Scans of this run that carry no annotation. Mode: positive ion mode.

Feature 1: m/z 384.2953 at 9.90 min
[57.0363, 6] [59.0516, 20] [81.0693, 6] [88.1095, 5] [102.1260, 5]
[175.1351, 15] [233.1765, 4] [301.1411, 13] [302.1415, 28] [302.1592, 6]
[309.2223, 4] [335.2023, 4] [352.2152, 5] [352.2472, 34] [352.3578, 100]
[367.2506, 4] [367.2700, 30] [384.2985, 16]

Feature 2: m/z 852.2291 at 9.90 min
[175.1333, 9] [301.1468, 8] [302.1446, 48] [352.2297, 11] [352.2454, 24]
[352.3572, 87] [367.2783, 43] [384.2552, 7] [384.2968, 9] [384.3310, 83]
[384.3564, 9] [548.7594, 24] [548.7882, 13] [549.7607, 7] [549.7788, 15]
[611.8912, 26] [612.9035, 12] [852.2365, 100]

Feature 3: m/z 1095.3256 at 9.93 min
[299.0609, 1] [355.0687, 3] [429.0897, 2] [503.1101, 2] [645.4823, 2]
[717.4844, 1] [968.7870, 2] [973.7281, 100] [1054.3029, 31] [1054.6735, 1]
[1054.8191, 2] [1095.3239, 13]

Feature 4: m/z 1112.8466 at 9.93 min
[355.0672, 1] [503.1136, 1] [645.4872, 1] [968.7799, 2] [973.7294, 100]
[1054.3044, 33] [1054.7676, 1] [1054.8386, 2] [1054.9312, 1] [1095.3307, 27]
[1095.5815, 1] [1095.6385, 2] [1095.7208, 2] [1095.8779, 2] [1112.8444, 96]

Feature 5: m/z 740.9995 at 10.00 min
[59.0611, 6] [128.9516, 11] [576.8478, 100] [576.8845, 23] [658.9186, 42]
[705.6282, 6] [705.6750, 13]

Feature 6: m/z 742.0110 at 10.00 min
[155.0067, 1] [287.2391, 2] [343.2650, 1] [350.3463, 1] [495.4514, 1]
[576.8425, 19] [577.8503, 18] [627.5240, 4] [627.5532, 1] [627.5635, 1]
[658.9182, 8] [659.9063, 2] [659.9246, 6] [659.9548, 4] [705.2365, 1]
[705.6886, 3] [725.5132, 3] [742.0081, 100]

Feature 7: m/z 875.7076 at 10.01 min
[311.2382, 2] [523.4751, 30] [564.7962, 7] [565.8210, 3] [576.8401, 2]
[577.8526, 6] [595.4803, 7] [612.8903, 3] [623.5053, 7] [659.9225, 3]
[741.0058, 7] [741.7409, 2] [742.0114, 26] [851.7087, 2] [868.6307, 2]
[868.7445, 97] [869.2630, 17] [875.7114, 100]

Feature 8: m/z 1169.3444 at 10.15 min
[59.0616, 2] [239.0952, 1] [299.0614, 2] [355.0689, 5] [359.0316, 1]
[429.0890, 8] [503.1044, 3] [820.7435, 5] [825.6971, 20] [891.2582, 6]
[1111.2830, 2] [1128.3135, 100] [1128.6724, 2] [1128.7451, 1] [1128.8597, 5]
[1128.9626, 1] [1169.3364, 48]

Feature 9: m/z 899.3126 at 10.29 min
[313.2716, 4] [523.4683, 20] [549.4877, 61] [551.5022, 40] [552.5035, 8]
[577.5186, 28] [578.5203, 16] [594.8419, 5] [595.8498, 5] [596.8574, 4]
[600.5060, 4] [610.8710, 3] [611.8774, 3] [625.5171, 8] [626.5226, 17]
[822.7560, 100] [882.7668, 12] [899.3049, 33]

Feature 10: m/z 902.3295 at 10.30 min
[549.4868, 3] [551.5064, 4] [552.5057, 3] [577.5202, 5] [578.5226, 6]
[595.8474, 2] [596.8577, 4] [597.8638, 45] [598.8661, 4] [613.8900, 23]
[625.5179, 4] [626.5245, 7] [822.7550, 9] [882.7634, 5] [898.7877, 3]
[899.3043, 10] [899.7898, 54] [902.3254, 100]

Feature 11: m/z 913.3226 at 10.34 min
[551.5036, 1] [575.5015, 2] [607.8529, 2] [608.8597, 23] [609.8669, 25]
[610.8729, 20] [611.8790, 14] [612.8856, 9] [613.8892, 4] [848.7714, 4]
[863.7844, 1] [910.4048, 1] [913.3215, 100]

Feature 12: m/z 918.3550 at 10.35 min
[611.9242, 7] [612.8840, 39] [613.8899, 100] [614.8984, 38] [615.3285, 2]
[615.5222, 8] [615.7014, 3] [615.8943, 10] [913.3247, 2] [915.4257, 6]
[918.3510, 85]

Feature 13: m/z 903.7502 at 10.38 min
[575.5021, 3] [577.5170, 3] [601.5187, 4] [603.5316, 2] [604.5297, 1]
[874.7810, 17] [879.5723, 1] [879.7443, 100] [903.7457, 32]

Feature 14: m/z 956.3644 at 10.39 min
[59.0624, 6] [577.5151, 1] [601.5176, 1] [602.5179, 1] [603.5246, 1]
[604.5314, 1] [874.7881, 5] [879.7410, 31] [903.7471, 28] [904.3131, 5]
[953.3353, 1] [956.3638, 100]

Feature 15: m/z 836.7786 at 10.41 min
[537.4871, 4] [549.4913, 2] [551.4980, 2] [563.5049, 8] [565.5187, 3]
[577.5193, 3] [591.5253, 1] [611.8791, 26] [613.8922, 100] [651.5278, 6]
[695.5016, 1] [836.7696, 28]

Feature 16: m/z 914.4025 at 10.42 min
[577.5175, 10] [599.5043, 4] [601.5193, 23] [603.5350, 15] [608.8596, 9]
[609.8665, 90] [610.8737, 100] [611.8796, 81] [612.8859, 43] [613.8931, 30]
[614.8963, 3] [627.5344, 9] [836.7729, 7] [883.7715, 8] [900.8044, 83]
[911.4135, 3]

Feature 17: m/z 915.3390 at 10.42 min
[608.8605, 1] [609.8677, 10] [610.8727, 38] [611.8797, 37] [612.8854, 23]
[613.8915, 9] [614.8940, 1] [900.8024, 1] [912.4166, 1] [915.3329, 100]

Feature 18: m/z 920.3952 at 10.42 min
[609.8679, 6] [610.8740, 55] [611.8802, 56] [612.8860, 36] [613.8921, 42]
[614.8953, 78] [615.8975, 93] [616.8960, 5] [914.3291, 3] [915.2428, 2]
[915.3369, 100] [917.3991, 3]

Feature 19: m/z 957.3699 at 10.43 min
[59.0627, 2] [613.8897, 2] [634.8624, 1] [923.3096, 100] [936.2626, 8]
[957.3694, 22]

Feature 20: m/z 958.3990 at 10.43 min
[59.0624, 5] [634.8766, 1] [920.3133, 1] [923.3120, 100] [936.2665, 8]
[956.7903, 1]

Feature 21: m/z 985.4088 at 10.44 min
[613.8893, 1] [920.3071, 2] [923.3115, 100] [936.2265, 2] [936.2655, 7]
[936.8582, 1] [957.3716, 29] [957.4594, 1] [957.7783, 26] [958.3719, 85]
[958.6448, 1] [958.7896, 12] [985.3943, 5]

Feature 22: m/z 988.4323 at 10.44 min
[88.1130, 6] [920.3397, 2] [923.3057, 100] [930.7616, 8] [936.2384, 3]
[936.2708, 8] [957.3662, 30] [957.4857, 2] [957.7803, 25] [958.3729, 83]
[958.7876, 13] [958.8543, 2] [985.4004, 10] [985.4538, 3] [985.7682, 11]
[985.8232, 4] [985.9031, 2] [988.4258, 30]

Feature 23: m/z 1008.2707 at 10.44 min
[920.3216, 2] [923.3021, 100] [930.7618, 11] [936.2528, 5] [936.2910, 2]
[957.3701, 25] [957.7859, 15] [958.3752, 62] [958.7851, 7] [958.8331, 2]
[958.9136, 2] [985.3986, 6] [985.4379, 3] [985.7598, 11] [985.8622, 2]
[988.4276, 39] [988.7248, 12] [988.7703, 2]

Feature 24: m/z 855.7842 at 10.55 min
[549.4889, 11] [551.5046, 53] [573.4855, 5] [577.5199, 93] [579.5355, 13]
[599.4962, 12] [850.7900, 100] [853.0125, 6]

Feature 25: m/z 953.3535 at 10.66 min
[311.2375, 2] [312.2431, 1] [607.5621, 15] [608.5698, 21] [651.5355, 5]
[652.5389, 9] [864.5587, 2] [902.8215, 5] [907.7752, 100] [936.8132, 4]
[953.3506, 21]

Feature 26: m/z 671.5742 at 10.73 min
[303.2292, 4] [369.3506, 79] [393.2985, 2] [551.5002, 3] [649.5353, 1]
[666.4359, 1] [666.5228, 2] [666.5538, 1] [666.6187, 29] [669.4401, 1]
[671.5726, 100]

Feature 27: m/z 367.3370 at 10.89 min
[88.1130, 100] [89.1161, 38] [147.1175, 1] [161.1311, 1] [322.3110, 2]
[367.3338, 22]

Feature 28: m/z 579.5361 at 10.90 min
[301.1412, 100] [367.2650, 4] [367.3367, 2] [579.5329, 20]

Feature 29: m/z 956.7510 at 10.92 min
[301.1414, 100] [315.2672, 3] [579.2938, 19] [579.5333, 26] [607.5675, 10]
[627.5324, 1] [655.5657, 20] [871.7730, 14] [939.8360, 8]

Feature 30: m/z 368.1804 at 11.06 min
[59.0497, 2] [88.1125, 100] [89.1158, 47] [90.1190, 6] [101.0589, 10]
[102.1252, 2] [135.1150, 2] [145.0956, 2] [147.1241, 2] [149.1379, 4]
[159.1080, 2] [161.1349, 2] [201.9861, 2] [216.9717, 2] [243.1231, 4]
[243.1481, 3] [243.2087, 22] [351.2439, 2]

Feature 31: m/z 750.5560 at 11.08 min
[88.1131, 3] [293.2444, 4] [369.3491, 22] [656.6355, 5] [661.4075, 1]
[661.5907, 100] [661.7321, 1] [750.5565, 32]

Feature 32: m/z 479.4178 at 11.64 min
[88.1127, 100] [89.1157, 23] [149.0244, 1] [413.2649, 2]

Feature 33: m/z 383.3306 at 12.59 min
[81.0673, 2] [129.0655, 2] [135.1204, 2] [145.1039, 1] [149.0229, 77]
[149.1306, 2] [157.1055, 3] [163.1530, 3] [169.1043, 1] [175.1113, 1]
[191.0736, 3] [205.0860, 9] [219.0509, 2] [279.0918, 9] [279.1609, 10]
[284.2928, 2] [301.1398, 21] [383.3297, 100]

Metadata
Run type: pooled QC
Method: QTOF positive mode
Data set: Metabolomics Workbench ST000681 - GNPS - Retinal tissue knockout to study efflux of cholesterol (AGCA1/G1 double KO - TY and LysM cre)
